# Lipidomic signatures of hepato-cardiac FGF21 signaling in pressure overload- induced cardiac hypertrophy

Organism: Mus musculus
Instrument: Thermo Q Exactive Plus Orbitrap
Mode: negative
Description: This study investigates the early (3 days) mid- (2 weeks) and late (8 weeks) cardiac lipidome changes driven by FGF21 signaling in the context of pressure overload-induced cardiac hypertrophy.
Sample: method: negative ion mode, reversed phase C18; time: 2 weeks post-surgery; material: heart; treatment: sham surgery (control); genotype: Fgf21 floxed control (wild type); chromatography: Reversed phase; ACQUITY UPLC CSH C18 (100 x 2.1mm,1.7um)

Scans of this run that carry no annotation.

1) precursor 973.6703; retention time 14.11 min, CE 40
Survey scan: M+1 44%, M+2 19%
strong (>30%): 115.919 158.974
weak (<5%): 99.924 116.927

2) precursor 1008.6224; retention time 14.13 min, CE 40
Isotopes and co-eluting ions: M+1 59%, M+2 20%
strong (>30%): 78.957 90.922 90.932 91.930 107.925 149.936 193.926 902.594
medium (5-30%): 192.928 618.353

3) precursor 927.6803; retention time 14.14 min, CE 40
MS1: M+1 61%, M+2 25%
strong (>30%): 112.984
medium (5-30%): 78.958 799.686
weak (<5%): 80.957 100.063 207.055 244.221 582.126

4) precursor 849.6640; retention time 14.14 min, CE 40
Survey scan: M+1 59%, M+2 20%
strong (>30%): 78.957 799.672
medium (5-30%): 168.042
weak (<5%): 133.059 304.226 527.278 580.404 627.790 629.389

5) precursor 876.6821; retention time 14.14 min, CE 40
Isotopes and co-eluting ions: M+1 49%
strong (>30%): 61.987
medium (5-30%): 78.957 799.678
weak (<5%): 230.835

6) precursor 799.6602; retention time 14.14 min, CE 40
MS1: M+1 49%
strong (>30%): 78.958 799.672
medium (5-30%): 168.042

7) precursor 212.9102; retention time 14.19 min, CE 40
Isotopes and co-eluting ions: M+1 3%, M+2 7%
strong (>30%): 118.923
medium (5-30%): 192.990 212.910
weak (<5%): 68.994 112.984 116.994 152.995 164.996 173.002 193.008

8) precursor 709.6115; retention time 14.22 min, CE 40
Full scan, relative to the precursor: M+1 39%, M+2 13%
strong (>30%): 61.987

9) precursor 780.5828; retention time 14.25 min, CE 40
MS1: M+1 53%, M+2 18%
strong (>30%): 115.919
medium (5-30%): 158.974
weak (<5%): 99.924 116.927

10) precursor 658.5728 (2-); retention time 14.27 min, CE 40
strong (>30%): 122.130 179.976 217.831 251.315 262.258 268.235 397.270

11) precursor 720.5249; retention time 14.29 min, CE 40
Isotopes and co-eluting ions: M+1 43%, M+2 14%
strong (>30%): 115.919
medium (5-30%): 98.947 99.924 116.927 464.285 720.529
weak (<5%): 256.235 672.524 692.492 702.529

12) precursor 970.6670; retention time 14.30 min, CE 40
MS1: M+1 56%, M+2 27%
strong (>30%): 115.919
medium (5-30%): 158.974
weak (<5%): 99.924 116.927

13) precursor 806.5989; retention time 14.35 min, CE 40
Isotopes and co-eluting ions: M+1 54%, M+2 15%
strong (>30%): 115.919
medium (5-30%): 158.974
weak (<5%): 99.924 116.927

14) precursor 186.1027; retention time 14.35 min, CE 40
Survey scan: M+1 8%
strong (>30%): 115.919 186.103
medium (5-30%): 61.987 99.924 142.897 145.076 158.892 170.072
weak (<5%): 100.945 116.994

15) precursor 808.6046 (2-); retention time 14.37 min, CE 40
strong (>30%): 115.919 116.920 158.974
medium (5-30%): 117.917 159.974 160.973
weak (<5%): 333.283 732.593 1121.348 1121.589

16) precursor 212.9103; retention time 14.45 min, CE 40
strong (>30%): 118.923
medium (5-30%): 192.990 212.910
weak (<5%): 68.994 112.984 116.994 144.990 164.996 173.001 193.007

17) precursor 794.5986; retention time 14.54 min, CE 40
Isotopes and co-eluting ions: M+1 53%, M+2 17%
strong (>30%): 115.919
medium (5-30%): 158.974
weak (<5%): 99.924 116.927

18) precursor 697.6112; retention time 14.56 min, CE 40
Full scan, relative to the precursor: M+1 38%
strong (>30%): 61.987

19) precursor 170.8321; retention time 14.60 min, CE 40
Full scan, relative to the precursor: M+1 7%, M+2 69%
strong (>30%): 170.832
medium (5-30%): 61.987 92.994 104.994 142.991
weak (<5%): 120.989 124.894 126.880 127.075 130.994

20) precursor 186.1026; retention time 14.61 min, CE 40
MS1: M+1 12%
strong (>30%): 115.919
medium (5-30%): 61.987 99.924 100.945 127.888 186.103
weak (<5%): 69.013 111.893 116.919 170.071

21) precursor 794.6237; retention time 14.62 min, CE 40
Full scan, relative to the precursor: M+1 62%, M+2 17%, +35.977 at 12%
strong (>30%): 115.919 219.065 779.603 794.629
medium (5-30%): 158.974 173.060 389.881

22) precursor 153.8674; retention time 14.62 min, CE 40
strong (>30%): 153.868
medium (5-30%): 61.987
weak (<5%): 112.915 118.898

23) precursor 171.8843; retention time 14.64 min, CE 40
strong (>30%): 61.987 125.891
medium (5-30%): 171.884
weak (<5%): 99.924

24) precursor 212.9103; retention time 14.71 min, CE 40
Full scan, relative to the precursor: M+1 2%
strong (>30%): 118.923
medium (5-30%): 68.994 192.990 212.910
weak (<5%): 112.984 116.994 144.990 164.995 172.985 173.001

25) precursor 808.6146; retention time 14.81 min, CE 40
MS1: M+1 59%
strong (>30%): 115.919
medium (5-30%): 158.974
weak (<5%): 99.924 116.927

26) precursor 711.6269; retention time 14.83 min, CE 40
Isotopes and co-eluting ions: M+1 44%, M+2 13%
strong (>30%): 61.987

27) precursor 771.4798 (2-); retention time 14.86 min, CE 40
strong (>30%): 279.233 327.233
medium (5-30%): 152.995 280.236 283.243 415.226 463.227 1215.718
weak (<5%): 328.237 616.366

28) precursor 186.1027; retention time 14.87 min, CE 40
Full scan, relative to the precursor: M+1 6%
strong (>30%): 186.103
medium (5-30%): 99.924 116.995 145.076 158.893 166.992 170.072
weak (<5%): 63.904 92.995 142.897

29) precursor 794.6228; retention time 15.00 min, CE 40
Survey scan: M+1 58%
strong (>30%): 219.066 779.602 794.622
medium (5-30%): 69.081 191.070 204.042 218.058 233.081 248.107 249.110

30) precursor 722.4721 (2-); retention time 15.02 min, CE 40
strong (>30%): 279.233
medium (5-30%): 152.995 277.217 280.236 415.226
weak (<5%): 278.220 413.212 1165.707 1251.608 1397.721

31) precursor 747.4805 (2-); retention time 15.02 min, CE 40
strong (>30%): 279.233
medium (5-30%): 152.995 280.236 327.233 415.227
weak (<5%): 283.239 423.328 463.225 1167.719 1215.722

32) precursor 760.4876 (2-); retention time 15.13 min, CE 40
strong (>30%): 279.233 305.248
medium (5-30%): 152.995 280.235 283.243 327.233 415.227 441.240
weak (<5%): 328.237 463.228

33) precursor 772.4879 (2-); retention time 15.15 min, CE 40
strong (>30%): 152.995 279.232 281.248 327.233 415.229
medium (5-30%): 283.243 329.251 417.239 463.229 1030.481

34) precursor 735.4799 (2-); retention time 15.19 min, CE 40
strong (>30%): 279.233
medium (5-30%): 152.995 280.235 303.232 415.227
weak (<5%): 439.225 461.248 592.369 1191.728 1192.718

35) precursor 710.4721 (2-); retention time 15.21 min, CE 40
strong (>30%): 253.218 279.233
medium (5-30%): 152.994 280.236 389.210 415.226
weak (<5%): 254.222 1141.708 1354.777

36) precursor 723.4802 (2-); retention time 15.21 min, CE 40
strong (>30%): 279.233
medium (5-30%): 152.995 280.236 415.227
weak (<5%): 416.230 592.368 1167.727 1168.731

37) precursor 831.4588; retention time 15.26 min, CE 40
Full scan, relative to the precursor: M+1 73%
strong (>30%): 78.958 152.995 279.233 415.228 831.458
medium (5-30%): 96.968 695.469
weak (<5%): 58.025 158.073 574.302

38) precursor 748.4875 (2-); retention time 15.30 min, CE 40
strong (>30%): 279.233 281.248
medium (5-30%): 152.995 280.236 327.233 415.226
weak (<5%): 282.253 283.243 329.249 417.244

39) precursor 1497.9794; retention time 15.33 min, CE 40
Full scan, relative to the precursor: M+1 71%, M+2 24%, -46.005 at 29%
strong (>30%): 152.995 279.233 697.483 743.468 1497.982
medium (5-30%): 281.248 415.227 433.236 695.468 745.483

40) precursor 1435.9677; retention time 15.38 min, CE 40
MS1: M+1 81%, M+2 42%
strong (>30%): 152.995 279.233
medium (5-30%): 267.233 268.236 280.236 415.226 683.466 684.472 695.465 696.473

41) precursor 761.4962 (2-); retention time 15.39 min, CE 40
strong (>30%): 152.995 279.233 307.264
medium (5-30%): 280.236 308.269 327.234 328.239 415.226 416.229
weak (<5%): 283.244

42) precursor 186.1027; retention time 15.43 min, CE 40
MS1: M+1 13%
strong (>30%): 186.103
medium (5-30%): 142.897 145.077 158.892 170.071
weak (<5%): 116.995 184.042

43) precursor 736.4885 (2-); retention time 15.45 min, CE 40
strong (>30%): 279.232
medium (5-30%): 152.995 280.236 281.248 303.233 305.248 306.252 415.225 416.231
weak (<5%): 1010.072

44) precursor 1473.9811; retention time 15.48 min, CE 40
strong (>30%): 152.995 279.233 1473.982
medium (5-30%): 281.249 415.227 433.236 695.468 697.483 719.468 721.484

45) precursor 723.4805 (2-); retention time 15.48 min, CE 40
strong (>30%): 152.995 279.232
medium (5-30%): 280.236 283.265 415.226 419.258 437.269
weak (<5%): 303.233 891.391 1415.385

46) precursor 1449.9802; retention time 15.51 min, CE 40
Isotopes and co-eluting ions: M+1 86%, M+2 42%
strong (>30%): 152.995 279.232 695.468 697.483 1449.982
medium (5-30%): 281.248 415.227 433.236
weak (<5%): 831.460 833.476

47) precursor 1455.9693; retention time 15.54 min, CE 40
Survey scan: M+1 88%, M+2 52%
strong (>30%): 152.995 239.238 279.233 375.232 695.466 696.472 703.471 704.478
medium (5-30%): 280.235 415.228

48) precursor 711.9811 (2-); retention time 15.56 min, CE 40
strong (>30%): 255.234 279.233
medium (5-30%): 152.995 230.957 259.105 280.237 281.248 386.830 415.226 1062.696

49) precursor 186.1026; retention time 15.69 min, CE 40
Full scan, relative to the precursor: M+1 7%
strong (>30%): 186.103
medium (5-30%): 145.076 170.071
weak (<5%): 158.891 184.043

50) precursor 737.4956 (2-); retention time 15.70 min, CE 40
strong (>30%): 279.233
medium (5-30%): 152.995 280.237 281.249 305.248 307.212 307.264 415.227 549.382 1071.080

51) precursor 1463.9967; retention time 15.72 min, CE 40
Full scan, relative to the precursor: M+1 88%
strong (>30%): 152.995 279.233 1463.998
medium (5-30%): 295.264 415.226 433.237 695.467 697.485 711.499
weak (<5%): 709.480

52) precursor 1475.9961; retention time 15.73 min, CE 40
strong (>30%): 152.995 279.233 1475.997
medium (5-30%): 281.248 307.264 415.227 695.467 697.484 721.483 723.500

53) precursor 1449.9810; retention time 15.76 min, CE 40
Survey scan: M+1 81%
strong (>30%): 152.995 279.233 695.468 697.483 1449.981
medium (5-30%): 281.248 415.227 433.236
weak (<5%): 280.236 696.471

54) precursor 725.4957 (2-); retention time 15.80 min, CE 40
strong (>30%): 279.233 281.248
medium (5-30%): 152.995 280.236 282.251 415.227 417.242 1169.749
weak (<5%): 725.503 1170.751

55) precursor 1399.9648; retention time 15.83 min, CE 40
strong (>30%): 152.995 255.233 279.232 671.468 1399.965
medium (5-30%): 227.201 253.218 281.250 391.227 415.227

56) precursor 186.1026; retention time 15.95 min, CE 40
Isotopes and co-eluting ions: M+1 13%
strong (>30%): 186.103
medium (5-30%): 115.919 125.096 142.898 170.072
weak (<5%): 91.932 138.007 158.893

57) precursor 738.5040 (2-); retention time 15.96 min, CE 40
strong (>30%): 279.233
medium (5-30%): 152.995 280.236 281.248 282.252 307.264 309.280 415.227 416.231
weak (<5%): 310.282

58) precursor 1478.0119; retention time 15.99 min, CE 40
strong (>30%): 152.995 279.233 1478.013
medium (5-30%): 281.248 309.280 415.227 695.467 697.483 723.499 725.515

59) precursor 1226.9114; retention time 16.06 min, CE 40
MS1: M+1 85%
strong (>30%): 1226.910
medium (5-30%): 152.995 421.273
weak (<5%): 96.968 267.270 275.916 324.260 357.026

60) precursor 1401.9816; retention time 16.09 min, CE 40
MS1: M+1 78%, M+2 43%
strong (>30%): 152.995 255.233 671.468 673.483 1401.981
medium (5-30%): 279.232 281.248 391.227 409.237
weak (<5%): 96.968
